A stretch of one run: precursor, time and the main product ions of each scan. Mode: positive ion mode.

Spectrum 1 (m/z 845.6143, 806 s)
mass_to_charge <- c(171.067, 193.133, 235.096, 265.071, 279.086, 297.096, 299.105, 306.131, 323.162, 407.300, 425.306, 475.298, 491.349, 567.287, 568.271, 569.277, 570.377, 618.402, 732.465, 733.482, 777.557, 783.580, 785.588, 786.591, 841.667, 842.651, 843.608, 845.611)
i <- c(4, 6, 13, 5, 8, 9, 6, 9, 8, 6, 5, 6, 7, 5, 5, 8, 5, 7, 5, 15, 6, 17, 14, 4, 5, 15, 48, 100)

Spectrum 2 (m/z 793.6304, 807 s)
mass_to_charge <- c(132.100, 221.157, 243.165, 277.103, 279.214, 417.256, 465.252, 482.323, 688.488, 788.593, 789.464, 789.530, 790.593, 791.581, 793.630)
i <- c(6, 9, 6, 6, 7, 8, 6, 6, 5, 8, 5, 8, 12, 18, 100)

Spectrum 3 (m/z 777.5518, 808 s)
mass_to_charge <- c(132.103, 193.084, 221.080, 239.083, 247.060, 249.077, 250.081, 265.069, 267.087, 268.090, 279.163, 285.097, 313.271, 335.226, 491.268, 495.291, 497.305, 498.306, 521.307, 551.276, 589.329, 663.404, 664.405, 665.427, 717.529, 719.469, 775.530, 777.548)
i <- c(4, 6, 17, 4, 4, 14, 4, 10, 21, 4, 4, 4, 5, 4, 5, 5, 10, 5, 5, 8, 4, 9, 5, 6, 7, 5, 58, 100)

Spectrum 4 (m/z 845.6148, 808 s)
mass_to_charge <- c(193.127, 207.102, 233.081, 235.095, 279.086, 280.092, 297.098, 298.111, 323.158, 328.160, 429.273, 496.292, 497.322, 622.352, 627.477, 671.466, 673.453, 733.482, 761.598, 777.542, 778.556, 783.579, 785.587, 786.607, 808.003, 842.654, 843.604, 845.609)
i <- c(3, 9, 3, 3, 13, 3, 8, 4, 4, 3, 4, 3, 3, 3, 3, 3, 6, 5, 3, 5, 3, 6, 9, 3, 3, 12, 27, 100)

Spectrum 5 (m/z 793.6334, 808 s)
mass_to_charge <- c(113.095, 146.119, 375.249, 436.506, 480.313, 510.318, 548.383, 549.371, 570.382, 615.582, 630.964, 660.591, 678.456, 679.422, 680.459, 789.473, 789.543, 790.467, 790.574, 791.458, 791.500, 791.583, 793.628)
i <- c(5, 5, 6, 5, 6, 4, 12, 4, 8, 7, 5, 4, 4, 4, 7, 10, 8, 7, 34, 5, 10, 27, 100)

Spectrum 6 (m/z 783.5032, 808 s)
mass_to_charge <- c(143.088, 189.095, 193.020, 403.252, 427.281, 491.242, 502.414, 601.351, 672.475, 737.530, 750.937, 779.545, 780.538, 781.531, 781.597, 781.735, 783.500)
i <- c(6, 5, 6, 5, 6, 4, 4, 4, 9, 6, 6, 19, 10, 6, 6, 7, 100)

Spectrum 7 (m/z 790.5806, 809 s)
mass_to_charge <- c(133.090, 146.984, 213.148, 219.112, 259.102, 353.112, 357.240, 379.177, 393.281, 419.276, 436.266, 465.251, 509.327, 520.327, 521.322, 548.392, 549.380, 656.510, 677.437, 678.456, 679.452, 687.496, 786.631, 787.034, 787.466, 788.572, 788.610, 790.581)
i <- c(6, 6, 5, 6, 6, 7, 4, 5, 6, 7, 4, 4, 5, 4, 4, 8, 6, 6, 8, 12, 7, 5, 5, 5, 5, 7, 10, 100)

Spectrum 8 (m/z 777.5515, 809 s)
mass_to_charge <- c(151.073, 160.148, 195.102, 199.133, 221.081, 239.233, 247.063, 249.077, 265.072, 267.086, 285.091, 339.290, 495.297, 499.317, 521.309, 523.334, 552.313, 589.327, 605.375, 663.408, 664.408, 665.420, 666.406, 717.516, 773.580, 775.230, 775.535, 777.547)
i <- c(5, 3, 3, 4, 4, 4, 4, 11, 4, 20, 4, 4, 5, 4, 11, 4, 3, 4, 3, 9, 10, 6, 4, 5, 3, 3, 48, 100)

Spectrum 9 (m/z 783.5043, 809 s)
mass_to_charge <- c(222.084, 243.173, 267.094, 403.246, 404.247, 410.221, 601.367, 779.541, 780.545, 781.752, 783.502)
i <- c(4, 4, 3, 8, 5, 6, 3, 6, 7, 3, 100)

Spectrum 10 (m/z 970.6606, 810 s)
mass_to_charge <- c(146.119, 227.070, 280.171, 289.099, 305.099, 326.224, 333.101, 351.110, 354.154, 354.176, 382.172, 400.177, 418.184, 419.196, 604.395, 798.498, 799.522, 850.614, 858.611, 910.646, 911.635, 912.661, 913.676, 914.678, 951.692, 967.710, 968.706, 970.661)
i <- c(10, 7, 4, 5, 5, 5, 4, 10, 4, 11, 11, 8, 22, 7, 6, 4, 6, 3, 4, 16, 9, 6, 9, 5, 5, 5, 9, 100)

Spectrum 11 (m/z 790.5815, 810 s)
mass_to_charge <- c(259.099, 306.114, 357.246, 375.251, 455.212, 464.249, 500.257, 535.270, 548.393, 550.327, 551.408, 567.327, 577.394, 620.440, 677.418, 678.448, 679.455, 680.451, 729.531, 731.545, 786.587, 787.053, 787.528, 787.577, 788.364, 788.584, 790.581)
i <- c(10, 7, 9, 6, 6, 9, 9, 7, 23, 5, 5, 7, 5, 6, 6, 12, 6, 9, 5, 8, 12, 8, 6, 9, 7, 8, 100)

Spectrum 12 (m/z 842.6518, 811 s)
mass_to_charge <- c(189.092, 207.102, 235.098, 246.184, 251.092, 261.074, 269.104, 279.085, 280.093, 294.154, 297.098, 298.099, 450.203, 561.336, 568.264, 569.276, 651.488, 652.509, 673.460, 699.503, 731.527, 733.486, 734.483, 785.595, 786.592, 831.174, 840.640, 842.645)
i <- c(16, 24, 27, 15, 18, 21, 15, 93, 19, 19, 64, 16, 17, 25, 16, 62, 16, 19, 37, 14, 14, 69, 18, 33, 46, 14, 42, 100)

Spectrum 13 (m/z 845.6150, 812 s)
mass_to_charge <- c(190.100, 207.102, 217.085, 233.078, 234.082, 235.094, 251.093, 261.075, 279.086, 280.091, 281.090, 297.099, 409.215, 431.190, 561.335, 562.353, 568.263, 569.277, 570.276, 673.466, 733.487, 734.486, 785.593, 786.583, 842.640, 843.661, 843.756, 845.609)
i <- c(3, 5, 6, 3, 3, 5, 4, 5, 24, 4, 2, 15, 2, 2, 5, 3, 3, 14, 6, 4, 9, 7, 11, 7, 11, 8, 2, 100)

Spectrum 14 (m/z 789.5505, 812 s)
mass_to_charge <- c(104.104, 235.094, 279.083, 307.150, 348.179, 419.281, 505.269, 506.301, 548.388, 562.336, 565.294, 566.330, 617.406, 674.459, 675.465, 677.425, 677.540, 678.439, 679.458, 729.531, 730.532, 784.492, 785.514, 786.042, 786.513, 786.581, 787.590, 789.547)
i <- c(4, 7, 7, 5, 6, 5, 6, 5, 11, 7, 10, 5, 11, 6, 5, 14, 4, 8, 7, 6, 4, 5, 8, 6, 6, 23, 19, 100)

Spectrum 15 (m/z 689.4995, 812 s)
mass_to_charge <- c(159.123, 195.062, 315.142, 353.124, 390.242, 391.247, 403.246, 435.299, 465.242, 466.243, 466.347, 562.284, 577.370, 578.370, 579.384, 686.516, 687.009, 687.513, 687.620, 689.496)
i <- c(5, 5, 7, 4, 6, 5, 3, 7, 21, 4, 5, 5, 23, 5, 4, 5, 5, 22, 3, 100)

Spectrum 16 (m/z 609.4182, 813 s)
mass_to_charge <- c(128.110, 238.144, 369.208, 381.650, 388.190, 509.495, 606.412, 606.459, 607.343, 607.522, 609.417)
i <- c(5, 5, 3, 5, 7, 4, 10, 8, 5, 5, 100)

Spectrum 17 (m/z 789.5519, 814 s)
mass_to_charge <- c(207.101, 233.081, 235.097, 279.086, 280.091, 281.104, 297.101, 505.275, 519.369, 548.395, 563.332, 565.299, 617.406, 618.405, 619.422, 674.462, 675.462, 677.420, 678.424, 729.525, 730.524, 785.506, 785.563, 786.045, 786.513, 786.586, 787.588, 789.548)
i <- c(2, 2, 3, 10, 2, 2, 3, 3, 2, 4, 2, 3, 3, 2, 2, 3, 3, 11, 7, 4, 4, 2, 2, 2, 3, 17, 13, 100)

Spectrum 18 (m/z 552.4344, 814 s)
mass_to_charge <- c(95.082, 105.069, 109.100, 119.085, 145.100, 147.117, 155.087, 156.090, 157.099, 158.107, 160.127, 161.132, 169.100, 171.115, 175.149, 185.136, 197.135, 210.136, 211.155, 213.162, 214.163, 267.214, 275.178, 298.347, 460.370, 461.367, 550.629, 552.432)
i <- c(10, 16, 10, 27, 24, 17, 11, 10, 19, 11, 11, 14, 17, 18, 10, 16, 22, 11, 10, 12, 11, 12, 12, 14, 77, 35, 95, 100)

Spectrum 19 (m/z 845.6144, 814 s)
mass_to_charge <- c(207.101, 217.086, 233.082, 235.096, 251.094, 261.073, 279.087, 297.095, 298.104, 417.275, 562.351, 568.265, 569.276, 570.272, 673.465, 674.502, 733.485, 734.487, 784.579, 785.591, 785.654, 786.591, 841.638, 842.640, 843.535, 843.625, 843.684, 845.613)
i <- c(5, 3, 3, 3, 6, 4, 18, 9, 3, 3, 3, 4, 10, 3, 5, 3, 7, 3, 4, 8, 3, 4, 3, 11, 3, 13, 9, 100)

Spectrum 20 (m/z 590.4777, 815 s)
mass_to_charge <- c(280.229, 311.038, 348.256, 574.521, 587.415, 587.501, 588.403, 590.476)
i <- c(8, 7, 9, 5, 7, 7, 6, 100)

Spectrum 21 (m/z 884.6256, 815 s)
mass_to_charge <- c(118.133, 122.099, 217.107, 285.176, 302.176, 328.154, 339.346, 356.148, 374.160, 376.165, 392.172, 393.179, 403.235, 471.254, 712.482, 713.487, 824.591, 825.609, 881.652, 882.569, 882.654, 884.623)
i <- c(5, 5, 7, 7, 11, 9, 7, 8, 17, 7, 11, 5, 10, 5, 15, 7, 11, 9, 6, 11, 16, 100)

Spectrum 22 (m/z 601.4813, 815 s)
mass_to_charge <- c(240.961, 321.163, 322.168, 322.322, 347.252, 348.260, 349.264, 569.416, 599.464, 599.536, 599.889, 601.481)
i <- c(5, 25, 7, 4, 26, 9, 8, 5, 24, 8, 7, 100)

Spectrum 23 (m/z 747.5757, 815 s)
mass_to_charge <- c(250.147, 278.144, 311.263, 319.175, 374.251, 396.215, 521.308, 521.351, 523.341, 635.446, 638.470, 690.495, 709.374, 710.384, 711.366, 743.639, 744.560, 744.605, 745.445, 745.566, 745.682, 747.574)
i <- c(8, 9, 9, 6, 6, 7, 6, 6, 11, 12, 11, 6, 9, 9, 6, 6, 14, 6, 8, 18, 5, 100)

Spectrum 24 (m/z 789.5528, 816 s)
mass_to_charge <- c(189.090, 205.086, 207.101, 217.086, 233.080, 235.096, 251.091, 261.076, 279.087, 280.090, 297.097, 298.102, 305.174, 317.170, 505.280, 506.281, 565.295, 617.400, 618.403, 674.460, 677.422, 678.427, 729.529, 730.531, 731.534, 786.581, 787.586, 789.550)
i <- c(2, 1, 7, 3, 4, 5, 4, 4, 27, 4, 11, 1, 3, 1, 3, 1, 3, 11, 4, 3, 10, 5, 15, 8, 2, 6, 6, 100)

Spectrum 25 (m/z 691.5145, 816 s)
mass_to_charge <- c(449.249, 459.323, 465.243, 466.244, 467.259, 468.264, 521.300, 526.325, 577.370, 578.380, 579.387, 580.393, 581.389, 687.425, 687.482, 688.456, 688.506, 688.547, 688.628, 689.156, 689.497, 689.628, 691.510)
i <- c(4, 2, 8, 4, 8, 4, 2, 3, 5, 10, 16, 6, 2, 2, 3, 2, 3, 3, 3, 2, 54, 4, 100)

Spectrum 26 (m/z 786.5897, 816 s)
mass_to_charge <- c(189.090, 207.102, 217.086, 233.081, 235.098, 251.090, 261.077, 279.087, 280.090, 297.097, 317.168, 353.159, 505.277, 565.301, 595.414, 617.401, 618.404, 674.464, 675.457, 677.422, 678.430, 729.527, 730.529, 731.534, 783.499, 784.505, 784.570, 786.586)
i <- c(9, 29, 10, 19, 32, 14, 24, 100, 29, 47, 8, 18, 21, 16, 9, 59, 20, 15, 10, 53, 18, 66, 26, 9, 10, 13, 15, 62)

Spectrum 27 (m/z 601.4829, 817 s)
mass_to_charge <- c(122.094, 321.167, 322.165, 347.253, 348.258, 598.401, 598.447, 598.512, 599.299, 599.463, 599.532, 601.478)
i <- c(9, 18, 11, 31, 14, 7, 9, 8, 6, 22, 8, 100)

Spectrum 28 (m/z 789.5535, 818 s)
mass_to_charge <- c(189.093, 207.102, 217.087, 233.082, 235.098, 236.103, 251.091, 261.076, 279.087, 280.092, 297.097, 298.103, 305.175, 353.160, 505.277, 617.403, 618.404, 673.469, 674.459, 675.457, 677.422, 678.429, 729.527, 730.531, 731.536, 786.587, 787.589, 789.549)
i <- c(2, 6, 3, 4, 3, 1, 4, 4, 27, 6, 13, 2, 1, 2, 3, 13, 3, 2, 3, 2, 11, 3, 12, 7, 3, 8, 5, 100)

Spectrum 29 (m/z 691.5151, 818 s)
mass_to_charge <- c(215.178, 291.118, 305.166, 405.206, 449.250, 465.242, 466.247, 467.260, 468.245, 469.266, 505.314, 521.307, 577.368, 578.374, 579.386, 580.392, 581.395, 635.446, 669.662, 687.567, 688.447, 688.507, 688.558, 689.495, 689.650, 689.762, 691.511)
i <- c(1, 1, 1, 2, 2, 3, 2, 7, 2, 2, 1, 1, 5, 3, 16, 5, 7, 2, 2, 1, 4, 2, 2, 19, 2, 1, 100)

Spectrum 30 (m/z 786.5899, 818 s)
mass_to_charge <- c(189.089, 205.085, 207.103, 217.087, 233.082, 235.097, 251.092, 261.075, 279.087, 280.089, 297.097, 298.099, 317.171, 353.156, 505.276, 565.298, 617.403, 618.410, 673.462, 674.459, 675.476, 677.422, 678.429, 679.438, 729.527, 730.534, 784.568, 786.584)
i <- c(14, 8, 24, 8, 15, 26, 18, 15, 100, 19, 52, 7, 8, 15, 10, 12, 44, 9, 8, 15, 11, 43, 17, 7, 57, 33, 20, 79)

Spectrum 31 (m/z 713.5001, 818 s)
mass_to_charge <- c(185.131, 379.311, 445.282, 474.378, 627.457, 628.458, 629.464, 648.420, 709.578, 710.474, 710.576, 711.513, 711.591, 713.494)
i <- c(8, 5, 4, 5, 33, 10, 7, 6, 18, 7, 8, 9, 9, 100)

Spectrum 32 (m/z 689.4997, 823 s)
mass_to_charge <- c(105.073, 170.057, 223.065, 241.071, 335.111, 353.125, 372.248, 390.259, 403.247, 447.235, 452.206, 465.247, 466.253, 467.268, 521.312, 539.414, 576.429, 577.370, 577.458, 578.374, 579.385, 580.392, 624.522, 685.583, 686.505, 687.498, 687.549, 689.496)
i <- c(5, 3, 3, 2, 3, 3, 4, 4, 3, 2, 3, 23, 5, 5, 4, 3, 4, 36, 4, 15, 10, 9, 4, 4, 3, 4, 5, 100)

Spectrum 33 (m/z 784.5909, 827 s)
mass_to_charge <- c(187.073, 189.089, 205.088, 207.108, 208.103, 215.069, 217.090, 233.079, 251.094, 261.076, 262.078, 269.105, 279.088, 280.091, 297.099, 353.164, 354.171, 465.290, 561.330, 597.432, 617.405, 677.420, 707.549, 708.545, 729.529, 730.538, 781.535, 782.598)
i <- c(11, 8, 6, 9, 8, 10, 7, 39, 21, 29, 7, 7, 100, 10, 48, 6, 6, 7, 9, 7, 20, 12, 7, 6, 27, 12, 7, 8)

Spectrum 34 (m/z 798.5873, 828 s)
mass_to_charge <- c(104.106, 181.052, 214.163, 217.104, 249.136, 266.057, 273.186, 574.338, 575.341, 683.503, 686.459, 687.471, 794.569, 795.579, 796.701, 798.586)
i <- c(3, 6, 3, 5, 3, 3, 3, 5, 7, 2, 17, 7, 3, 4, 4, 100)

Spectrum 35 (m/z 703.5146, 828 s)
mass_to_charge <- c(236.144, 359.249, 367.133, 474.373, 479.265, 480.270, 481.276, 533.382, 591.386, 592.384, 593.390, 594.459, 699.516, 700.535, 700.575, 701.520, 701.588, 703.512)
i <- c(4, 4, 3, 3, 9, 4, 4, 3, 24, 8, 5, 3, 3, 4, 3, 7, 3, 100)

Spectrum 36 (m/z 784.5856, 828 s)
mass_to_charge <- c(122.095, 189.094, 207.106, 215.074, 233.080, 251.090, 261.076, 269.106, 279.087, 280.087, 297.098, 298.103, 353.157, 361.236, 409.226, 419.281, 505.279, 561.331, 595.431, 617.407, 677.429, 707.543, 708.554, 729.532, 730.537, 780.579, 782.530, 782.638)
i <- c(12, 10, 18, 15, 23, 29, 39, 8, 100, 9, 45, 8, 11, 16, 17, 11, 26, 14, 11, 27, 12, 15, 11, 33, 11, 10, 10, 8)

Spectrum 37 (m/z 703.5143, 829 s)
mass_to_charge <- c(119.086, 236.144, 281.292, 302.246, 305.169, 319.180, 349.123, 367.135, 368.145, 405.263, 440.275, 461.251, 462.255, 470.353, 474.381, 479.262, 480.266, 481.269, 519.365, 535.325, 591.294, 591.388, 592.391, 593.391, 594.399, 647.453, 701.531, 703.513)
i <- c(1, 1, 1, 1, 1, 1, 2, 3, 1, 1, 1, 3, 2, 2, 2, 11, 3, 1, 1, 1, 1, 31, 12, 3, 1, 1, 2, 100)

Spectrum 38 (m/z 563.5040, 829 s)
mass_to_charge <- c(361.809, 560.380, 560.415, 560.500, 561.398, 561.487, 563.502)
i <- c(5, 3, 4, 7, 17, 4, 100)

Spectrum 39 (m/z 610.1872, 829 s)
mass_to_charge <- c(147.062, 148.070, 149.044, 167.056, 221.086, 225.043, 233.873, 239.094, 267.002, 281.053, 283.047, 285.007, 287.010, 299.061, 301.065, 302.055, 355.071, 356.070, 357.065, 372.107, 400.983, 402.980, 415.035, 417.037, 418.998, 577.131, 608.469, 610.180)
i <- c(9, 11, 17, 16, 11, 11, 9, 27, 21, 19, 11, 41, 10, 38, 10, 12, 100, 24, 11, 10, 17, 9, 9, 9, 21, 14, 8, 64)

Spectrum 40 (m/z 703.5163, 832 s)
mass_to_charge <- c(349.125, 367.135, 461.250, 479.262, 480.266, 535.323, 591.387, 592.389, 593.390, 647.443, 701.516, 703.513)
i <- c(1, 1, 1, 7, 2, 1, 22, 7, 1, 1, 1, 100)

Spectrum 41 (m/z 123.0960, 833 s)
mass_to_charge <- c(99.040, 103.955, 106.066, 107.071, 121.091, 123.093)
i <- c(19, 35, 73, 100, 17, 56)

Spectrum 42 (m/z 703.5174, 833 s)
mass_to_charge <- c(335.217, 367.137, 461.250, 479.262, 480.267, 481.273, 517.314, 535.319, 591.388, 592.390, 593.397, 647.449, 648.454, 701.533, 703.513)
i <- c(1, 1, 1, 9, 2, 1, 1, 1, 28, 11, 2, 2, 1, 1, 100)

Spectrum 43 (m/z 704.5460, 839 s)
mass_to_charge <- c(136.844, 190.124, 226.127, 240.139, 245.115, 245.152, 246.118, 263.127, 276.157, 286.145, 287.146, 304.157, 322.166, 323.168, 333.159, 350.159, 434.290, 435.292, 461.255, 462.287, 462.336, 474.380, 479.264, 591.390, 701.534, 702.533, 702.805, 704.545)
i <- c(9, 19, 14, 9, 14, 10, 11, 15, 14, 46, 9, 41, 68, 20, 15, 33, 12, 15, 9, 26, 10, 17, 8, 41, 32, 21, 8, 100)

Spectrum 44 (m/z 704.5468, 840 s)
mass_to_charge <- c(188.107, 190.120, 217.120, 226.125, 227.108, 236.143, 245.118, 246.114, 258.147, 276.157, 286.142, 287.146, 304.155, 322.167, 332.150, 350.162, 368.166, 434.286, 435.293, 462.282, 463.288, 474.405, 591.385, 592.392, 701.410, 701.531, 702.537, 704.542)
i <- c(6, 17, 5, 5, 7, 6, 20, 7, 5, 7, 21, 5, 30, 29, 5, 21, 5, 13, 5, 16, 5, 5, 13, 8, 6, 12, 14, 100)

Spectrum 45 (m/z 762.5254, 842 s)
mass_to_charge <- c(100.075, 101.068, 102.127, 363.162, 383.140, 439.203, 475.322, 475.392, 495.268, 496.267, 551.325, 551.396, 552.333, 553.317, 607.387, 608.387, 647.421, 663.451, 664.457, 665.456, 666.462, 725.381, 726.375, 759.575, 760.574, 762.519)
i <- c(15, 11, 20, 6, 15, 16, 6, 4, 52, 36, 44, 5, 19, 6, 25, 9, 7, 100, 41, 21, 6, 11, 7, 19, 22, 10)

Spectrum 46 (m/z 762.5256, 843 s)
mass_to_charge <- c(100.073, 101.069, 102.126, 363.167, 384.152, 439.203, 440.201, 495.267, 496.269, 497.285, 536.336, 537.397, 551.330, 552.326, 553.336, 607.384, 608.397, 647.450, 648.450, 663.455, 664.459, 665.300, 665.460, 725.382, 759.577, 760.587, 762.519)
i <- c(10, 6, 8, 5, 5, 24, 11, 78, 19, 10, 5, 9, 51, 26, 8, 20, 14, 11, 10, 100, 55, 8, 13, 9, 40, 30, 9)

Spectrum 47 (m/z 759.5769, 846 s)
mass_to_charge <- c(94.063, 101.070, 423.206, 474.375, 474.409, 495.267, 496.271, 517.310, 535.326, 536.338, 551.331, 552.336, 576.316, 607.407, 608.393, 647.449, 648.457, 649.464, 663.453, 664.456, 665.474, 669.514, 670.501, 756.509, 756.560, 757.577, 757.646, 759.579)
i <- c(4, 3, 2, 3, 3, 8, 3, 4, 8, 3, 7, 6, 3, 2, 3, 18, 4, 3, 17, 8, 2, 3, 4, 2, 5, 3, 2, 100)

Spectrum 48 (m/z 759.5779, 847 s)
mass_to_charge <- c(94.065, 97.086, 215.139, 236.152, 405.186, 412.311, 423.200, 474.372, 495.264, 496.267, 517.311, 518.320, 535.323, 536.335, 609.391, 619.451, 647.448, 648.460, 649.458, 663.453, 756.575, 756.653, 757.511, 757.585, 757.694, 759.576)
i <- c(4, 2, 3, 3, 6, 2, 2, 3, 3, 3, 3, 2, 12, 2, 4, 2, 24, 13, 5, 3, 2, 2, 2, 4, 2, 100)

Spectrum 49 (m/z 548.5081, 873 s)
mass_to_charge <- c(115.958, 116.959, 117.963, 133.972, 166.935, 184.956, 267.115, 411.942, 470.983, 480.995, 481.887, 508.980, 509.201, 509.992, 517.975, 525.986, 526.499, 526.990, 527.492, 527.980, 528.486, 528.986, 537.000, 537.498, 538.499, 539.013, 539.505, 539.995)
i <- c(11, 5, 5, 9, 9, 5, 6, 10, 10, 9, 7, 11, 6, 7, 5, 8, 18, 100, 37, 22, 7, 5, 9, 5, 12, 9, 9, 6)

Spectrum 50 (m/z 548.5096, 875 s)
mass_to_charge <- c(113.962, 115.960, 133.970, 164.029, 167.944, 245.935, 299.931, 319.937, 321.932, 340.928, 381.300, 470.983, 497.546, 508.976, 509.482, 509.974, 519.004, 525.998, 526.506, 526.990, 527.493, 527.998, 528.100, 528.988, 537.002, 537.993, 538.493, 545.968)
i <- c(4, 38, 15, 6, 5, 5, 4, 4, 6, 4, 6, 9, 5, 5, 6, 6, 7, 8, 9, 100, 35, 9, 5, 4, 18, 9, 10, 6)

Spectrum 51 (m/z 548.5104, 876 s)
mass_to_charge <- c(115.913, 115.960, 133.970, 288.005, 400.869, 454.930, 470.990, 505.433, 508.985, 509.981, 511.955, 517.980, 519.005, 519.502, 520.187, 525.993, 526.495, 526.991, 527.490, 527.989, 528.484, 528.991, 529.133, 536.998, 537.495, 538.497, 540.498, 546.019)
i <- c(5, 18, 6, 5, 4, 3, 4, 4, 10, 4, 4, 4, 4, 4, 4, 9, 8, 100, 17, 20, 5, 7, 5, 4, 4, 10, 3, 4)

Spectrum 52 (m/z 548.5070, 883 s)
mass_to_charge <- c(95.008, 113.969, 115.959, 133.970, 161.035, 200.978, 397.734, 508.980, 509.310, 509.477, 518.483, 518.587, 519.530, 524.742, 525.991, 526.500, 526.992, 527.487, 527.989, 528.498, 529.985, 537.005, 537.363, 537.505, 538.005, 538.493, 539.001, 539.502)
i <- c(11, 7, 42, 13, 8, 9, 8, 15, 9, 14, 7, 9, 8, 8, 13, 20, 100, 23, 25, 23, 11, 32, 7, 11, 12, 26, 12, 11)

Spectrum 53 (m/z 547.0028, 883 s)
mass_to_charge <- c(115.959, 133.969, 486.483, 503.955, 508.983, 517.978, 525.995, 526.493, 526.990, 527.489, 527.986, 529.528, 536.998, 538.498, 538.998, 539.505)
i <- c(9, 14, 7, 7, 7, 11, 12, 5, 100, 39, 13, 7, 19, 5, 20, 13)

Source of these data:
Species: Cyanobacteria
Instrument: maXis
Preparation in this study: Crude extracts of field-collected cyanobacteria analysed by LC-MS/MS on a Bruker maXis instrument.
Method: maXis LC-MS/MS
Material: field-collected marine cyanobacteria crude extract
Project: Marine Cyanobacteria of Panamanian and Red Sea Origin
